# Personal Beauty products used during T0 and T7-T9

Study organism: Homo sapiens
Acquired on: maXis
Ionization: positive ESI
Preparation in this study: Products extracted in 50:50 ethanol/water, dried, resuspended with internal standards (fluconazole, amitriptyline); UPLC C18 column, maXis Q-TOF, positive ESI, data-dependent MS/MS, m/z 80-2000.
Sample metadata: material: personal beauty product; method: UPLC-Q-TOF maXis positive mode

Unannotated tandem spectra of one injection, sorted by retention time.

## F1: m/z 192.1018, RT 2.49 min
Intense [>25%]:
192.1015
Moderate [5-25%]:
87.9853, 88.1196, 130.0066, 131.0718, 131.9359, 163.0267, 169.0023, 181.0728

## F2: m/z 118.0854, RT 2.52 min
Intense [>25%]:
75.3747, 118.0867

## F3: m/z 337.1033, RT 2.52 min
Intense [>25%]:
95.0841, 105.0340, 125.0343, 152.0715, 184.9536, 212.9980, 331.2020, 337.1039
Moderate [5-25%]:
167.0747, 295.0745, 314.1412, 320.2842

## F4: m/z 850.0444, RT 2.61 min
Intense [>25%]:
232.9169, 696.9678, 808.0013, 850.0436
Moderate [5-25%]:
175.9835, 289.2130, 318.9229, 338.9565, 353.8967, 359.9397, 363.1602, 387.9871, 400.7701, 433.0172, 451.9543, 492.6746, 512.0337, 538.3508, 543.9280, 549.1052, 552.0019, 613.9768, 616.0919, 652.3246, 655.9600, 675.9932, 676.9859, 703.0111, 723.1568, 774.7468, 801.7261, 802.4580, 808.1198, 808.6872, 808.9980, 829.3045

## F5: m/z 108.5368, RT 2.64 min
Intense [>25%]:
87.0027, 89.5022, 98.0130, 98.5110
Moderate [5-25%]:
98.4851, 98.8109

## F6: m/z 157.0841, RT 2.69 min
Intense [>25%]:
106.9990, 109.0673, 128.9682
Moderate [5-25%]:
120.9797

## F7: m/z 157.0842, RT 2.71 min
Intense [>25%]:
112.1196, 113.0604, 121.0300, 157.0844
Moderate [5-25%]:
141.9943

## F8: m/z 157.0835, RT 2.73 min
Intense [>25%]:
95.9741, 141.9778, 157.0802

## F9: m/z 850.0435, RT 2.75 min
Intense [>25%]:
427.8207, 529.2340, 808.0024, 809.0073, 850.0508
Moderate [5-25%]:
187.0004, 254.9245, 269.8911, 305.9398, 308.9305, 317.9403, 359.0503, 359.9436, 375.8816, 411.9386, 496.8934, 523.9468, 536.2498, 574.1727, 585.9556, 590.0097, 595.4012, 624.3750, 629.2476, 635.9627, 648.8008, 655.9807, 675.9792, 677.9642, 692.9432, 743.3923, 788.4805, 803.1680, 806.4052, 807.8002, 816.7806

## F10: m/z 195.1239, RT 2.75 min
Intense [>25%]:
83.9361, 131.0172, 171.9744, 174.0925, 175.1197, 178.0652, 181.1156, 195.1268

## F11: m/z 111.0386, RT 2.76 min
Intense [>25%]:
88.0226, 91.0284, 96.0072, 97.0345, 99.0129
Moderate [5-25%]:
79.0163

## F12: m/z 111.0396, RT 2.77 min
Intense [>25%]:
79.0180, 85.9036, 87.0053, 97.0267
Moderate [5-25%]:
97.0893

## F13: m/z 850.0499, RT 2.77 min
Intense [>25%]:
319.9285, 807.9917, 850.0479
Moderate [5-25%]:
175.9915, 248.9201, 281.9601, 299.9298, 376.8844, 397.4342, 411.9346, 417.2494, 418.8427, 458.1550, 484.3354, 500.0136, 501.0187, 521.9692, 563.9767, 569.3099, 627.9667, 655.9553, 660.7040, 675.9573, 675.9935, 676.5104, 677.9901, 695.8769, 695.9871, 726.3522, 745.3340, 781.9406, 792.0740, 808.9837, 810.0054, 812.7801, 817.4512

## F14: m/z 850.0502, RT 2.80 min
Intense [>25%]:
155.0127, 407.0710, 807.9982, 850.0517
Moderate [5-25%]:
128.9480, 250.9977, 300.9257, 327.1229, 339.9420, 377.9930, 409.9721, 451.9515, 471.0792, 481.1165, 498.9119, 526.2566, 543.9701, 552.0117, 558.1003, 565.4460, 600.7639, 613.0269, 618.5026, 620.2145, 635.9679, 655.0901, 655.9503, 675.9810, 696.0029, 739.1707, 769.1797, 787.1917, 788.1849, 808.4843, 809.0026, 810.0112

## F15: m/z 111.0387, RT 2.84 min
Intense [>25%]:
87.0031, 96.0066, 99.0185, 100.0260, 102.0342, 105.0136
Moderate [5-25%]:
79.0163

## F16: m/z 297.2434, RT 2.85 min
Intense [>25%]:
125.0321, 239.0706, 253.1186, 257.2496, 276.2709, 279.0202, 297.2396
Moderate [5-25%]:
102.0623, 151.0436, 159.0133, 159.0308, 185.9580, 197.0129, 269.9140, 269.9565, 270.0447, 270.0708, 272.8812, 275.2640, 276.9156, 279.2228

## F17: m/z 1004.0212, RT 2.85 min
Intense [>25%]:
249.8902, 329.0890, 386.8448, 436.0343, 449.9251, 460.7592, 556.8189, 646.0746, 807.2129, 842.6747, 891.9600, 922.0018, 941.0230, 943.9879, 944.0328, 944.9961, 946.0303
Moderate [5-25%]:
319.1823, 599.2252, 625.9459, 632.1834, 706.2306, 898.1752, 943.4822

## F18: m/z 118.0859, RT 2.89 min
Intense [>25%]:
118.0850
Moderate [5-25%]:
117.5366

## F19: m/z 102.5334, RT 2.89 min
Intense [>25%]:
79.0163, 88.0214, 89.0252, 97.0276

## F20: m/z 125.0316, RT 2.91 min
Intense [>25%]:
110.9858, 125.0321

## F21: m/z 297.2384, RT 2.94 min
Intense [>25%]:
121.1000, 230.9158, 237.1502, 247.0855, 257.2425, 264.9756, 297.2350
Moderate [5-25%]:
89.0646, 170.0091, 228.8692, 236.9329, 255.1468, 256.2498, 275.2705

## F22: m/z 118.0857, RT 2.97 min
Intense [>25%]:
118.0862
Moderate [5-25%]:
102.4221
Faint [<5%]:
107.4766

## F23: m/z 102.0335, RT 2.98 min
Intense [>25%]:
79.0169, 84.9592, 88.0233, 88.0712, 97.0263

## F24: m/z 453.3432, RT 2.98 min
Intense [>25%]:
182.1580, 206.9374, 207.0232, 209.1590, 210.1484, 226.1885, 227.1852, 243.8433, 251.0954, 258.0671, 279.0834, 282.9525, 293.0054, 331.2130, 332.0276, 336.7169, 337.2229, 362.8008, 366.9741, 393.2130, 422.8314, 453.3411
Moderate [5-25%]:
287.1783, 290.8757, 388.1951

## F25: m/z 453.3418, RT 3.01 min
Intense [>25%]:
113.1387, 129.0699, 182.1514, 209.1636, 210.1464, 211.1512, 226.1926, 227.1732, 261.9361, 326.2768, 336.2318, 358.8960, 373.0696, 415.2540, 435.3439, 436.3418, 453.3419
Moderate [5-25%]:
177.0137, 182.0989, 184.1974, 225.9194, 226.8916, 331.2202, 354.9412, 360.1474, 377.0505, 409.7709, 436.0883
Faint [<5%]:
296.0212

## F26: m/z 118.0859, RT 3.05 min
Intense [>25%]:
118.0865
Moderate [5-25%]:
107.5138

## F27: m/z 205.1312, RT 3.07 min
Intense [>25%]:
178.1236, 205.1316
Moderate [5-25%]:
147.0464, 175.0461, 179.1253, 181.0435, 181.9487

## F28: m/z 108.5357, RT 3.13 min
Intense [>25%]:
96.0111, 97.5149, 98.5127, 105.0177
Moderate [5-25%]:
99.0759

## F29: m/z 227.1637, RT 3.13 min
Intense [>25%]:
82.0220, 105.0320, 141.9659, 149.1366, 151.0380, 209.1222

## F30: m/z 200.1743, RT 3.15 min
Intense [>25%]:
97.9886, 101.9498, 116.9768, 149.9826, 156.1380, 156.9916, 165.0917, 169.9521, 176.9686, 183.1500, 183.9815, 184.1485
Moderate [5-25%]:
139.1377, 155.9348
